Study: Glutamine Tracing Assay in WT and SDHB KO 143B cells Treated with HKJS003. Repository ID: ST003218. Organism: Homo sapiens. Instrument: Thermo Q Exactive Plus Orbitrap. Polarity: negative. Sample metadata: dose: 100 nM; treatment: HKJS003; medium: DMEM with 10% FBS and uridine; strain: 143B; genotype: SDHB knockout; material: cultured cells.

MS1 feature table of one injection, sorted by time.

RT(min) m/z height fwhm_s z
8.38 452.137 7.7e4 17 1
8.38 304.149 7.6e4 6 -
8.38 272.008 5.8e4 4 -
8.38 266.089 3.0e5 14 -
8.38 286.978 5.4e4 18 -
8.40 152.081 4.7e5 6 -
8.40 135.052 3.9e5 11 -
8.40 494.190 1.9e5 10 -
8.40 136.055 1.9e5 8 -
8.40 171.042 1.5e5 10 -
8.40 234.066 1.5e5 10 -
8.40 391.103 1.3e5 10 -
8.40 186.051 1.2e5 11 -
8.40 169.097 1.1e5 17 -
8.40 122.024 1.1e5 17 -
8.40 236.072 1.0e5 6 -
8.40 150.086 9.5e4 8 -
8.40 376.102 8.5e4 10 -
8.40 187.072 8.1e4 8 -
8.40 226.109 7.6e4 7 -
8.40 238.085 7.3e4 4 -
8.40 459.039 6.5e4 8 -
8.40 246.100 5.8e4 8 -
8.40 256.085 5.3e4 6 -
8.40 286.105 5.0e4 4 -
8.41 309.110 7.6e4 23 1
8.43 88.003 1.4e5 21 -
8.43 180.066 1.3e5 21 -
8.43 153.078 1.2e5 6 -
8.43 318.088 1.1e5 8 -
8.43 104.083 1.0e5 6 -
8.43 319.085 1.0e5 7 -
8.43 474.132 8.7e4 8 -
8.43 298.066 7.1e4 4 -
8.43 313.071 7.0e4 10 -
8.43 404.105 6.5e4 8 -
8.43 446.067 6.3e4 16 -
8.45 232.059 3.2e5 10 -
8.45 132.048 1.3e5 14 -
8.45 185.118 1.2e5 24 -
8.45 115.014 8.7e4 6 -
8.45 176.082 7.7e4 6 -
8.45 363.119 7.3e4 6 -
8.45 335.053 7.0e4 6 -
8.45 153.030 6.0e4 6 -
8.46 502.197 1.1e5 8 -
8.47 431.091 4.4e5 10 -
8.47 74.023 4.2e5 7 -
8.47 437.105 3.3e5 9 -
8.47 126.055 1.3e5 28 -
8.47 103.086 9.3e4 6 -
8.47 368.135 8.0e4 6 -
8.47 326.038 7.7e4 21 -
8.47 340.070 7.5e4 7 -
8.47 333.060 6.4e4 33 -
8.48 458.091 7.2e4 7 -
8.48 453.074 6.0e4 7 -
8.50 341.109 3.1e5 10 1
8.50 110.043 9.2e4 7 -
8.50 321.131 8.3e4 13 -
8.50 127.014 8.2e4 13 -
8.50 115.051 7.3e4 10 -
8.50 267.093 7.1e4 11 -
8.50 433.088 6.1e4 9 -
8.50 432.089 9.8e4 9 -
8.52 262.070 2.5e5 12 -
8.52 243.062 1.7e5 13 -
8.52 262.076 1.5e5 13 -
8.52 264.077 1.2e5 13 -
8.52 103.039 1.1e5 14 -
8.52 119.072 8.5e4 7 -
8.52 438.104 7.7e4 11 -
8.53 267.087 7.9e4 13 -
8.53 296.942 5.5e4 20 -
8.55 100.984 1.5e5 21 -
8.55 161.082 1.3e5 7 -
8.55 74.992 9.3e4 13 -
8.55 266.083 7.5e4 7 -
8.55 158.035 7.3e4 7 -
8.55 85.998 6.5e4 7 -
8.55 222.078 6.0e4 4 -
8.55 227.105 5.3e4 10 -
8.55 324.094 5.3e4 7 -
8.55 265.083 3.4e5 15 -
8.57 264.083 2.3e5 12 -
8.57 646.174 2.1e5 13 1
8.57 165.040 8.9e4 11 -
8.57 295.094 7.6e4 25 -
8.57 636.142 6.1e4 13 -
8.57 640.160 2.7e5 12 -
8.57 641.158 2.6e5 12 1
8.57 287.064 7.8e4 13 -
8.57 662.144 7.3e4 11 -
8.57 359.169 6.4e4 9 -
8.57 668.156 5.1e4 13 -
8.57 657.127 5.0e4 7 -
8.59 334.072 2.6e5 17 -
8.59 645.177 1.8e5 11 -
8.59 96.976 1.5e5 33 -
8.59 101.018 1.4e5 21 -
8.59 225.099 1.4e5 12 -
8.59 609.254 8.3e4 13 -
8.59 625.268 7.0e4 11 -
8.60 635.143 1.1e5 12 -
8.60 593.145 7.1e4 9 1
8.60 610.252 6.0e4 13 -
8.60 663.139 5.6e4 13 -
8.60 311.123 5.2e4 4 -
8.62 618.178 3.9e5 10 -
8.62 152.534 2.3e5 11 -
8.62 613.161 1.9e5 10 1
8.62 618.253 1.9e5 12 -
8.62 259.095 1.1e5 14 -
8.62 598.161 1.0e5 9 -
8.62 368.010 6.4e4 13 -
8.62 288.057 5.3e4 11 -
8.62 294.111 5.2e4 4 -
8.62 328.059 3.4e5 17 -
8.62 623.270 2.8e5 12 -
8.62 309.069 2.6e5 13 -
8.62 637.286 2.2e5 11 -
8.62 632.269 1.8e5 11 1
8.62 625.190 1.7e5 10 -
8.62 294.080 1.1e5 13 -
8.62 599.159 7.3e4 10 1
8.62 312.115 6.9e4 10 -
8.62 304.061 5.8e4 10 -
8.64 333.075 4.4e5 17 -
8.64 619.175 3.3e5 10 1
8.64 155.042 2.9e5 11 -
8.64 160.051 2.8e5 16 -
8.64 166.017 2.4e5 13 -
8.64 155.541 2.3e5 7 -
8.64 205.073 1.8e5 13 -
8.64 164.046 1.7e5 6 -
8.64 196.062 1.6e5 10 -
8.64 638.284 1.6e5 13 1
8.64 273.086 1.2e5 14 -
8.64 204.089 1.1e5 13 -
8.64 155.035 1.1e5 9 -
8.64 305.045 8.7e4 13 -
8.64 227.992 7.1e4 3 -
8.64 329.055 6.8e4 16 -
8.64 244.084 6.2e4 9 -
8.64 278.103 3.9e5 13 -
8.64 623.195 2.8e5 9 -
8.64 652.300 1.1e5 13 -
8.64 604.238 7.3e4 11 -
8.66 624.192 3.3e5 10 -
8.66 190.073 2.8e5 13 -
8.66 146.035 2.7e5 16 -
8.66 158.046 2.6e5 10 -
8.66 138.066 2.6e5 16 -
8.66 135.030 2.1e5 10 -
8.66 228.089 2.0e5 6 -
8.66 624.268 1.9e5 12 -
8.66 178.061 1.6e5 6 -
8.66 111.055 1.5e5 20 -
8.66 291.084 1.5e5 9 -
8.66 108.056 1.5e5 16 -
8.66 143.045 1.4e5 11 -
8.66 152.045 1.3e5 7 -
8.66 203.093 1.3e5 14 -
8.66 135.019 1.3e5 9 -
8.66 159.030 1.3e5 9 -
8.66 108.044 1.2e5 6 -
8.66 182.963 1.2e5 16 -
8.66 226.073 1.2e5 3 -
8.66 338.067 1.1e5 9 -
8.66 142.050 1.1e5 21 -
8.66 241.084 1.1e5 7 -
8.66 223.073 1.1e5 3 -
8.66 77.773 1.1e5 11 -
8.66 343.083 1.1e5 9 -
8.66 251.105 9.1e4 4 -
8.66 344.080 8.9e4 6 -
8.66 619.255 8.5e4 13 -
8.66 335.075 8.3e4 10 -
8.66 230.068 8.1e4 3 -
8.66 191.057 7.8e4 10 -
8.66 76.519 7.4e4 8 -
8.66 253.084 7.1e4 6 -
8.66 626.189 6.9e4 10 -
8.66 275.099 5.8e4 6 -
8.66 289.063 5.7e4 6 -
8.67 651.301 1.2e5 14 -
8.67 646.285 9.7e4 13 -
8.69 78.958 3.2e5 6 -
8.69 131.084 2.9e5 6 -
8.69 288.066 1.7e5 14 -
8.69 196.072 1.7e5 7 -
8.69 170.996 1.4e5 14 -
8.69 160.006 1.2e5 7 -
8.69 254.078 8.2e4 13 -
8.69 369.008 5.6e4 11 -
8.69 371.060 5.5e4 7 -
8.69 327.190 5.4e4 6 -
8.69 543.115 5.3e4 10 -
8.69 228.099 5.2e4 11 -
8.69 366.044 5.1e4 6 -
